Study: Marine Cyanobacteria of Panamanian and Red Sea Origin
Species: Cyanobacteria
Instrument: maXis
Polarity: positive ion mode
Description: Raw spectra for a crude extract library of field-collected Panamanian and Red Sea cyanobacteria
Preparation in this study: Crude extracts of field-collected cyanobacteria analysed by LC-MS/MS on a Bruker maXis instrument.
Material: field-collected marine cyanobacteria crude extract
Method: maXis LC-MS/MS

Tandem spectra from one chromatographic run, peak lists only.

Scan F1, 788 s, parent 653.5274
++++ (>50%):
653.5314
+++ (15-50%):
144.1006 161.0587 207.0639 225.0750 282.2838 434.2497 467.3348 544.3763 651.4986

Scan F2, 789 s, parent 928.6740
++++ (>50%):
928.6846
+++ (15-50%):
118.1225 305.1018 323.1147 563.3811 653.2896 654.3000 870.6393 926.6379 926.7928

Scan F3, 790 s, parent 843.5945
++++ (>50%):
843.6021
+++ (15-50%):
346.1670 565.2457 783.5855
++ (4-15%):
300.1627 328.1639 503.2443 521.2523 566.2441 601.4194

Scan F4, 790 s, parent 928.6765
++++ (>50%):
323.1160 928.6876
+++ (15-50%):
305.1023 324.1080 565.2907 566.2847 869.6484 871.6215 924.5842 926.6719

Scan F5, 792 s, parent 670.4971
++++ (>50%):
670.5004
+++ (15-50%):
446.2491 558.3734
++ (4-15%):
177.0883 316.1129 337.2523 351.2245 446.3795 559.3804 668.5940

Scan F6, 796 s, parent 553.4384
++++ (>50%):
181.0477 199.0600
+++ (15-50%):
109.0634 182.0559 200.0599 311.1833
++ (4-15%):
137.0574 153.0535 550.6361 551.6249

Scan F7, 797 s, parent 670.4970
++++ (>50%):
670.5003
+++ (15-50%):
558.3757
++ (4-15%):
334.1237 446.2502 559.3758
+ (<4%):
283.2594 316.1140 447.2566 560.3843 668.6570

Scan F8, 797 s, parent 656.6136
++++ (>50%):
656.6162
++ (4-15%):
431.3537 446.3816 653.4821 654.5789
+ (<4%):
144.1065 236.1559 429.3892 430.3490 654.0997

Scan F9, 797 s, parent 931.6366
++++ (>50%):
565.2787 929.6371 931.6406
+++ (15-50%):
323.1112 566.2866 844.5834 928.6835
++ (4-15%):
305.1000 653.2820 654.3010

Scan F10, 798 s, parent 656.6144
++++ (>50%):
656.6205
++ (4-15%):
144.1001 430.3547 432.3704 446.3841 447.3857 654.4379 654.4932 654.5670 654.6036

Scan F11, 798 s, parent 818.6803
++++ (>50%):
818.6850
+++ (15-50%):
496.3639 558.4737
++ (4-15%):
236.1472 540.4602 559.4722 815.6144 816.5620 816.6180 816.6704

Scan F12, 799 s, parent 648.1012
++++ (>50%):
648.1041
+++ (15-50%):
157.1254 345.1885 349.2733 606.3724 607.3696 608.4309 609.4251 645.4948 646.5090

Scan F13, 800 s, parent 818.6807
++++ (>50%):
558.4705 818.6870
+++ (15-50%):
236.1488 496.3651 559.4684
++ (4-15%):
478.3446 497.3693 540.4688 541.4707 816.5669

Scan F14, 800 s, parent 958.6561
++++ (>50%):
958.6555
+++ (15-50%):
349.1280 956.6429
++ (4-15%):
146.1170 321.1288 331.1148 423.2198 789.4727 898.6378 902.5978

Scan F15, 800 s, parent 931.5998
++++ (>50%):
565.2817 566.2849 928.6856 929.6470
+++ (15-50%):
323.1136 551.2648 653.2993 869.6239 871.6296 872.6362

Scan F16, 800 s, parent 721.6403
++++ (>50%):
380.3165 721.6485
+++ (15-50%):
474.3813 718.5425 719.6319
++ (4-15%):
116.0688 439.3830 460.3583 685.4423 719.5648

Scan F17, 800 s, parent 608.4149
++++ (>50%):
608.4220
+++ (15-50%):
284.2574
++ (4-15%):
107.0924 193.1026 311.2963 591.5012 605.4180 605.4994 606.3750 606.4263

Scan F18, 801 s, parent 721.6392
++++ (>50%):
721.6431
+++ (15-50%):
236.1467 380.3152 381.3151 452.2972 474.3778 488.3893 719.4809 719.6135
++ (4-15%):
460.3633

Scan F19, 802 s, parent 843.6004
++++ (>50%):
843.6058
+++ (15-50%):
592.2593
++ (4-15%):
323.1616 346.1595 535.2612 538.3654 565.2386 565.2938 593.2743 784.5781

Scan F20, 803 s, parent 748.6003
++++ (>50%):
236.1475 488.3963 500.3883 748.6076
+++ (15-50%):
406.3320 470.3810 709.3802 710.3864 745.5733 746.5922

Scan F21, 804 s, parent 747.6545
++++ (>50%):
406.3344 500.4013 709.3813 747.6580
+++ (15-50%):
236.1497 460.3579 488.3879 711.3734 744.5690 745.5682

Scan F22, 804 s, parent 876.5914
++++ (>50%):
872.6190 873.6219 876.5899
+++ (15-50%):
277.1026 305.0992 323.1143 420.2027 534.2535 595.2772 874.6329

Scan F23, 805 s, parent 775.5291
++++ (>50%):
775.5358
++ (4-15%):
221.0805 239.0937 267.0892 285.0943 589.3303 663.4062 665.4186 718.5333 773.5834

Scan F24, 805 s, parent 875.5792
++++ (>50%):
872.6160 875.5858
+++ (15-50%):
305.1017 323.1159 593.2739 594.2814 871.5818 873.6217
++ (4-15%):
815.5626 816.5663

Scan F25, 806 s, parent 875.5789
++++ (>50%):
875.5860
+++ (15-50%):
305.1006 323.1125 872.6193 873.6247
++ (4-15%):
259.0952 593.2711 594.2741 816.5676 871.5869

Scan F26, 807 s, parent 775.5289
++++ (>50%):
775.5333
+++ (15-50%):
663.4010
++ (4-15%):
203.0791 222.0775 267.0852 268.0904 285.0991 551.2764 665.4167 717.5176

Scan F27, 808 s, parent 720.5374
++++ (>50%):
380.3150 720.5381
+++ (15-50%):
116.0704 234.1499 324.1411 381.3190 436.2701 496.2862 608.4135 717.5496

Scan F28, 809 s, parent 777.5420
++++ (>50%):
777.5494
+++ (15-50%):
775.5344
++ (4-15%):
221.0816 249.0769 267.0890 497.3055 521.3089 663.4058 717.5287 774.6075

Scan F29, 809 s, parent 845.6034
++++ (>50%):
845.6130
+++ (15-50%):
843.6084 843.6340
++ (4-15%):
235.1009 279.0882 323.1620 565.2425 734.4885 785.5938 842.6482

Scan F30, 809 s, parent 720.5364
++++ (>50%):
720.5432
+++ (15-50%):
380.3131 380.3532 496.2906 497.2875 608.4115 609.4144
++ (4-15%):
236.1523 381.3263 718.5823

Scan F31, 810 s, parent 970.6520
++++ (>50%):
970.6555
++ (4-15%):
354.1783 372.1810 400.1588 418.1908 419.1885 858.5341 966.7440 968.6998 968.7993

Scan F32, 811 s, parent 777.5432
++++ (>50%):
777.5489
+++ (15-50%):
497.3105 775.5371
++ (4-15%):
249.0783 267.0870 495.2898 498.3153 521.3015 663.4055 664.4144

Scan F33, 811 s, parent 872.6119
++++ (>50%):
305.1035 323.1120 872.6220
+++ (15-50%):
277.1048 287.0950 593.2709 812.5972 815.5709 816.5626 870.6095

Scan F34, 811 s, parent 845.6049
++++ (>50%):
845.6116
+++ (15-50%):
279.0865
++ (4-15%):
251.0965 297.0944 673.4651 733.4826 785.5927 842.6481 843.5903 843.6447

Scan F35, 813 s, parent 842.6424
++++ (>50%):
279.0832 297.0974 733.4781 785.5844 842.6470
+++ (15-50%):
207.0972 235.0991 673.4713 674.4605 840.6202

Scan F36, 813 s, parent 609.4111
++++ (>50%):
609.4144
+++ (15-50%):
340.3217
++ (4-15%):
284.2593 286.2840 341.3658 369.3603 439.2354 606.4407 606.5827 607.3253

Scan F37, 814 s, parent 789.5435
++++ (>50%):
789.5447
+++ (15-50%):
677.4183 786.5918
++ (4-15%):
205.0805 279.0911 548.3958 565.2917 675.4720 678.4259 787.5850

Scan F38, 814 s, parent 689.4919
++++ (>50%):
689.4976
+++ (15-50%):
465.2423 577.3666 687.5132
++ (4-15%):
224.2106 422.3203 466.2499 578.3747 585.8677 686.5386

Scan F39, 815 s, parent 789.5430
++++ (>50%):
789.5484
+++ (15-50%):
786.5883 787.5887
++ (4-15%):
235.0958 279.0865 565.3011 617.3979 677.4177 678.4376 729.5243

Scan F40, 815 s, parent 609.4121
++++ (>50%):
609.4152
++ (4-15%):
105.0701 283.2405 284.2572 340.3219 368.3602 592.6044 605.4214 606.5693 607.4174

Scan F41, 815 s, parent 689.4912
++++ (>50%):
689.4954
+++ (15-50%):
465.2419 577.3722 578.3752
++ (4-15%):
466.2471 521.3002 533.3679 686.3746 686.4354 687.5128

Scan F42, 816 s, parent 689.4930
++++ (>50%):
577.3670 689.4988
+++ (15-50%):
465.2498 579.3879 687.5298
++ (4-15%):
169.0482 467.2624 578.3756 580.3944 686.5314

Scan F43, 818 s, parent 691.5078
++++ (>50%):
691.5129
+++ (15-50%):
579.3857 689.4977
++ (4-15%):
381.3228 465.2529 467.2589 577.3670 578.3685 580.3869 688.5306

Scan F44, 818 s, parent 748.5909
++++ (>50%):
236.1461 406.3326 488.3929 500.3981 748.5988
+++ (15-50%):
514.3991 709.3847 745.5730 746.5554 746.5990

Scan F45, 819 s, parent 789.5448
++++ (>50%):
789.5486
+++ (15-50%):
279.0874 729.5275
++ (4-15%):
207.1019 297.0966 617.4021 618.3982 677.4251 730.5267 786.5841

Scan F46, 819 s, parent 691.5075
++++ (>50%):
691.5093
+++ (15-50%):
579.3837 689.4942
++ (4-15%):
465.2483 466.2525 467.2572 577.3675 580.3976
+ (<4%):
380.3201 578.3731

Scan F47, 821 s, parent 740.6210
++++ (>50%):
736.5988
+++ (15-50%):
236.1474 476.3844 488.3990 498.3698 502.4118 737.5137 737.6008 738.6187 740.6168

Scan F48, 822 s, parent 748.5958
++++ (>50%):
236.1482 488.3964 500.3915 711.3841 748.5932
+++ (15-50%):
406.3328 470.3790 489.3998 635.4564 710.3845

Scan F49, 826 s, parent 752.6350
++++ (>50%):
752.6408
+++ (15-50%):
488.3963 750.6249
++ (4-15%):
236.1523 500.3925 514.4130 516.4209 669.5009 682.5433 709.3818

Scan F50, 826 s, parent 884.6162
++++ (>50%):
884.6207
+++ (15-50%):
374.1563 375.1617 593.2653
++ (4-15%):
592.2797 712.4725 773.5036 824.6207 881.5624 882.5634

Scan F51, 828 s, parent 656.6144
++++ (>50%):
656.6192
++ (4-15%):
144.1034 262.2531 430.3580 496.3607 500.3638 503.0116 513.9091 654.5651 654.9377

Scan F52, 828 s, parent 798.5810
++++ (>50%):
798.5879
+++ (15-50%):
686.4631
++ (4-15%):
339.2861 687.4686 688.4669 794.5317 794.6328 795.5812 795.6437 796.6085

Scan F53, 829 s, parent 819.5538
++++ (>50%):
819.5634
+++ (15-50%):
537.2967
++ (4-15%):
236.1518 538.3079 540.4675 558.4750 643.5317 706.5311 815.5741 816.5916

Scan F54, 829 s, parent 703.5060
++++ (>50%):
703.5154
+++ (15-50%):
591.3936
++ (4-15%):
164.0960 472.3586 479.2614 592.3958 694.7953 701.5304
+ (<4%):
480.2686 701.3532

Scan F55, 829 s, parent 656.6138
++++ (>50%):
656.6187
++ (4-15%):
144.1038 146.1163 215.1465 232.1344 431.3525 487.3223 505.3231 654.6079

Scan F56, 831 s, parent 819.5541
++++ (>50%):
819.5606
+++ (15-50%):
537.3066 558.4694 643.5292
++ (4-15%):
496.3681 536.2686 536.2999 538.2989 550.4081 815.5908

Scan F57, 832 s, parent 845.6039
++++ (>50%):
845.6141
+++ (15-50%):
279.0871 297.0959
++ (4-15%):
251.0871 298.0992 673.4753 733.4888 785.5771 786.5959 843.5640

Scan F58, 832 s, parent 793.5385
++++ (>50%):
793.5462
+++ (15-50%):
537.3003 789.5652 790.5693 791.5594
++ (4-15%):
146.1169 511.2907 538.3110 540.3400 574.3372

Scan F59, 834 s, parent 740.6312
++++ (>50%):
738.6245 740.6315
+++ (15-50%):
236.1478 474.3796 475.3814 476.3801 488.3950 500.3866 633.4315 736.5986

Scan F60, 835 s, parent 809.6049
++++ (>50%):
535.2687
+++ (15-50%):
534.2619 536.2727
++ (4-15%):
703.4977 809.6129
+ (<4%):
128.1082 130.1579 440.6662 544.4660 807.5378

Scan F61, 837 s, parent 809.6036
++++ (>50%):
535.2698
+++ (15-50%):
534.2636 536.2729 809.6107
++ (4-15%):
146.1118 236.1542 507.2650 537.2753 806.6747 807.6730

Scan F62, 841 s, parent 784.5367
++++ (>50%):
122.0967
++ (4-15%):
107.0763 123.0965 124.0922 128.1083 495.2694 496.2732 537.0003 551.3287 663.4554

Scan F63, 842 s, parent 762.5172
++++ (>50%):
495.2699 551.3281 663.4542 664.4588 760.6095
+++ (15-50%):
100.0760 236.1504 496.2674 498.3771 500.3932

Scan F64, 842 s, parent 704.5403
++++ (>50%):
704.5400
+++ (15-50%):
245.1150 286.1446 322.1641 350.1588 434.2904 495.2656 591.3864 701.3950 701.5315

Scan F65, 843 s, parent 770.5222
++++ (>50%):
108.0808
+++ (15-50%):
109.0773 663.4624 727.3755
++ (4-15%):
495.2639 726.3778 766.3884 767.6453 768.5993 768.6536

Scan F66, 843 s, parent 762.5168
++++ (>50%):
495.2635 663.4547 664.4520 760.6055
+++ (15-50%):
439.2019 498.3792 551.3243 552.3314 607.3895 725.3700

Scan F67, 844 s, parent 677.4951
++++ (>50%):
151.0611 495.2666 663.4546
+++ (15-50%):
551.3254 664.4570 677.5000
++ (4-15%):
439.2065 496.2695 552.3279 607.3939

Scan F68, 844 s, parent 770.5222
++++ (>50%):
108.0807
+++ (15-50%):
109.0786
++ (4-15%):
111.0550 495.2634 664.4622 727.3796 728.3740 767.5009 768.6467 770.5235

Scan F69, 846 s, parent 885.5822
++++ (>50%):
533.2533 607.2916 885.5923
+++ (15-50%):
222.1244 224.1456 225.1360 227.1529 534.2606 606.2828 608.3016

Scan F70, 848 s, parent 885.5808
++++ (>50%):
533.2559 607.2903 885.5861
+++ (15-50%):
225.1398 534.2535 606.2816 608.2946 609.2866
++ (4-15%):
227.1525 459.2226

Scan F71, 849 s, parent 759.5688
++++ (>50%):
759.5776
+++ (15-50%):
236.1508 498.3785 500.3946 647.4442 648.4451 669.5010 756.5680 757.5693
++ (4-15%):
535.3224
